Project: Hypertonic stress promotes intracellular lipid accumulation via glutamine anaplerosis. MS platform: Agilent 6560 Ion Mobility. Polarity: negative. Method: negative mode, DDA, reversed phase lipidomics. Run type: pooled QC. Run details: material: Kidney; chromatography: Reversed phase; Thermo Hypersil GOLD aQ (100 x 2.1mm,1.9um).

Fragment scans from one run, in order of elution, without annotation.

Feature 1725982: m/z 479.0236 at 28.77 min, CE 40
<peaks>
380.986 [100]
128.994 [98]
254.994 [98]
176.997 [59]
255.019 [57]
282.995 [55]
276.233 [45]
294.997 [42]
230.006 [38]
235.013 [28]
267.986 [26]
210.997 [20]
311.105 [15]
311.328 [13]
</peaks>

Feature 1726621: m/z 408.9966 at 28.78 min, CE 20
<peaks>
304.982 [100]
257.016 [61]
238.995 [57]
305.019 [52]
342.977 [43]
368.999 [40]
368.973 [27]
308.976 [19]
403.272 [16]
171.053 [13]
119.085 [11]
237.013 [11]
246.974 [9]
268.168 [8]
</peaks>

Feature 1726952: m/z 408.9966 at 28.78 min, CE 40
<peaks>
181.008 [100]
222.990 [75]
116.994 [38]
254.767 [17]
291.158 [13]
311.377 [12]
351.259 [11]
222.170 [9]
111.903 [8]
142.871 [7]
282.731 [7]
295.864 [7]
381.275 [7]
250.286 [6]
</peaks>

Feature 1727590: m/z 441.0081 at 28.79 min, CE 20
<peaks>
427.987 [100]
252.984 [86]
316.980 [71]
340.988 [62]
297.001 [57]
423.012 [54]
277.005 [46]
380.983 [44]
313.010 [40]
239.009 [37]
181.928 [31]
266.988 [29]
439.041 [27]
326.979 [14]
</peaks>

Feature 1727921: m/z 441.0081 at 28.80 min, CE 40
<peaks>
316.979 [100]
279.338 [98]
306.979 [97]
160.986 [81]
216.988 [79]
132.974 [55]
225.154 [48]
274.993 [45]
293.036 [34]
145.973 [32]
322.680 [23]
280.007 [13]
236.853 [11]
355.875 [10]
</peaks>

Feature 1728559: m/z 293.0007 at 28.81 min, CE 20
<peaks>
164.994 [100]
176.994 [70]
181.025 [52]
202.988 [17]
203.938 [12]
216.885 [9]
177.056 [8]
141.125 [7]
190.842 [7]
126.988 [5]
229.010 [5]
263.034 [5]
102.915 [5]
223.098 [5]
</peaks>

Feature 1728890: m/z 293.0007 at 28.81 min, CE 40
<peaks>
202.989 [100]
164.991 [23]
190.041 [17]
143.891 [15]
167.871 [10]
100.964 [10]
152.965 [8]
203.028 [7]
259.741 [7]
106.939 [7]
173.169 [6]
117.918 [5]
179.154 [5]
197.972 [5]
</peaks>

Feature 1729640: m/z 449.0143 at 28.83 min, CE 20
<peaks>
210.997 [100]
374.732 [72]
284.988 [66]
305.007 [58]
302.987 [39]
328.987 [38]
153.177 [33]
255.061 [31]
305.862 [27]
146.976 [27]
389.252 [17]
248.996 [16]
348.989 [15]
230.015 [15]
</peaks>

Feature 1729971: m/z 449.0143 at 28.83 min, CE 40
<peaks>
264.986 [100]
340.978 [79]
322.008 [73]
103.004 [71]
214.964 [65]
232.217 [58]
195.002 [57]
317.023 [56]
143.072 [42]
187.019 [24]
163.141 [19]
374.181 [15]
305.868 [14]
161.912 [6]
</peaks>

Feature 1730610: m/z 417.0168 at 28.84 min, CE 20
<peaks>
288.991 [100]
140.994 [81]
282.989 [79]
130.989 [76]
314.988 [74]
332.973 [70]
272.979 [69]
214.995 [63]
417.011 [63]
210.073 [42]
294.979 [40]
376.990 [35]
252.157 [27]
161.120 [22]
</peaks>

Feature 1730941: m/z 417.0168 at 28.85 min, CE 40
<peaks>
140.991 [100]
316.981 [65]
252.989 [59]
240.990 [56]
311.728 [49]
250.994 [47]
346.195 [29]
125.037 [17]
215.908 [14]
321.102 [14]
171.039 [10]
344.902 [9]
321.788 [8]
269.839 [8]
</peaks>

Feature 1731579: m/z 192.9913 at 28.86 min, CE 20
<peaks>
144.992 [100]
149.095 [58]
145.017 [12]
164.884 [7]
163.205 [7]
187.899 [7]
151.986 [7]
145.034 [6]
103.095 [6]
137.824 [5]
106.010 [5]
137.860 [5]
174.172 [5]
190.789 [5]
</peaks>
